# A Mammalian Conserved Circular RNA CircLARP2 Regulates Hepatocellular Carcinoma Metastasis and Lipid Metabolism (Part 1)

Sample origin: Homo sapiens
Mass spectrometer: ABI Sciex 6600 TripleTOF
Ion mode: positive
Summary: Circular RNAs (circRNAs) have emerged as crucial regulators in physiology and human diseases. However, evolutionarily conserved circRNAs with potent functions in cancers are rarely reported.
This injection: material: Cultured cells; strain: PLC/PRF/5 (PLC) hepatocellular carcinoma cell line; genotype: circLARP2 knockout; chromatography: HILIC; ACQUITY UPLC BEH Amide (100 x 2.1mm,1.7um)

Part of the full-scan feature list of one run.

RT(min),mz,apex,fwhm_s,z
16.40,273.2568,1.9e6,6,-
16.40,750.7315,1.8e6,6,-
16.40,233.1164,1.8e6,5,-
16.40,249.1113,1.7e6,5,-
16.40,421.3813,1.7e6,5,-
16.40,385.2361,1.7e6,5,-
16.41,739.5639,1.3e7,5,1
16.41,727.5641,1.1e7,5,1
16.41,767.5960,8.3e6,5,1
16.41,263.1272,7.1e6,5,1
16.41,613.5694,6.9e6,5,1
16.41,831.6630,6.9e6,5,1
16.41,373.2363,6.8e6,5,1
16.41,807.6265,6.4e6,5,1
16.41,545.5072,6.1e6,6,1
16.41,251.1272,5.6e6,5,1
16.41,231.1010,4.6e6,5,-
16.41,387.2520,4.5e6,5,1
16.41,395.3663,4.1e6,5,1
16.41,327.3039,4.0e6,5,-
16.41,758.7362,4.0e6,5,1
16.41,617.4551,3.7e6,5,1
16.41,699.5334,3.1e6,6,1
16.41,521.3616,3.1e6,6,1
16.41,217.1944,3.0e6,5,-
16.41,776.7470,3.0e6,9,1
16.41,319.1897,3.0e6,5,-
16.41,341.3194,2.9e6,6,-
16.41,205.0854,2.7e6,5,-
16.41,439.2832,2.7e6,5,-
16.41,285.2568,2.7e6,6,-
16.41,427.2831,2.7e6,5,-
16.41,313.2880,2.7e6,5,-
16.41,235.0958,2.6e6,7,-
16.41,271.2411,2.5e6,5,-
16.41,623.5021,2.4e6,9,-
16.41,906.7317,2.3e6,4,-
16.41,381.3505,2.3e6,8,-
16.41,423.2879,2.3e6,5,-
16.41,211.0959,2.2e6,7,-
16.41,611.5545,2.2e6,5,1
16.41,353.3193,2.0e6,4,-
16.41,449.4133,2.0e6,4,-
16.41,711.5322,2.0e6,4,-
16.41,407.3660,1.9e6,5,-
16.41,313.1786,1.7e6,5,-
16.41,245.1164,1.7e6,5,-
16.42,643.4704,3.2e6,7,1
16.42,203.1789,2.9e6,6,-
16.42,221.1165,2.6e6,5,-
16.42,725.6828,2.2e6,11,-
16.44,740.6745,1.5e7,5,1
16.44,550.4901,9.4e6,12,-
16.44,1204.3310,4.4e6,6,1
16.44,523.4711,3.8e6,6,1
16.44,1202.3313,2.5e6,6,1
16.44,1496.0398,2.2e6,18,-
16.44,1503.0963,1.7e6,11,-
16.45,573.4864,2.6e7,11,1
16.45,521.4553,1.9e7,9,1
16.45,495.4400,8.0e6,9,1
16.45,467.4087,5.9e6,7,1
16.45,784.7529,3.1e6,4,1
16.45,813.6823,3.0e6,58,-
16.45,771.6456,2.0e6,8,1
16.48,493.4239,9.3e6,7,1
16.48,664.6952,2.5e6,6,1
16.49,762.5899,2.0e6,25,-
16.49,1073.8967,2.0e6,12,-
16.49,1465.9388,1.9e6,8,1
16.49,789.6175,1.9e6,58,-
16.51,1475.9845,1.5e7,8,1
16.51,1499.0654,1.0e7,8,1
16.51,599.5018,1.0e7,10,1
16.51,802.7051,5.1e6,6,1
16.51,732.5518,3.7e6,29,-
16.51,746.6039,3.5e6,57,-
16.51,1035.8803,3.3e6,9,1
16.51,797.6612,3.3e6,12,1
16.51,718.8148,2.1e6,6,1
16.51,1471.9577,2.1e6,8,-
16.51,830.7227,1.9e6,8,-
16.52,983.8492,7.0e6,7,1
16.52,1009.8642,5.9e6,7,1
16.52,519.4395,5.1e6,8,1
16.52,269.2105,2.5e6,271,-
16.52,688.6955,2.4e6,6,1
16.54,971.8479,7.3e6,7,1
16.56,627.5332,9.3e6,10,1
16.56,788.6139,3.7e6,28,-
16.56,787.6022,3.2e6,59,-
16.56,823.6767,2.6e6,12,1
16.57,1434.0226,2.3e7,8,1
16.57,1389.9767,1.0e7,9,1
16.57,561.4864,7.5e6,8,1
16.57,1462.0523,6.6e6,9,1
16.57,1481.0257,5.3e6,20,1
16.57,563.5025,5.2e6,15,1
16.57,1408.0064,4.4e6,9,1
16.57,862.7052,3.2e6,6,-
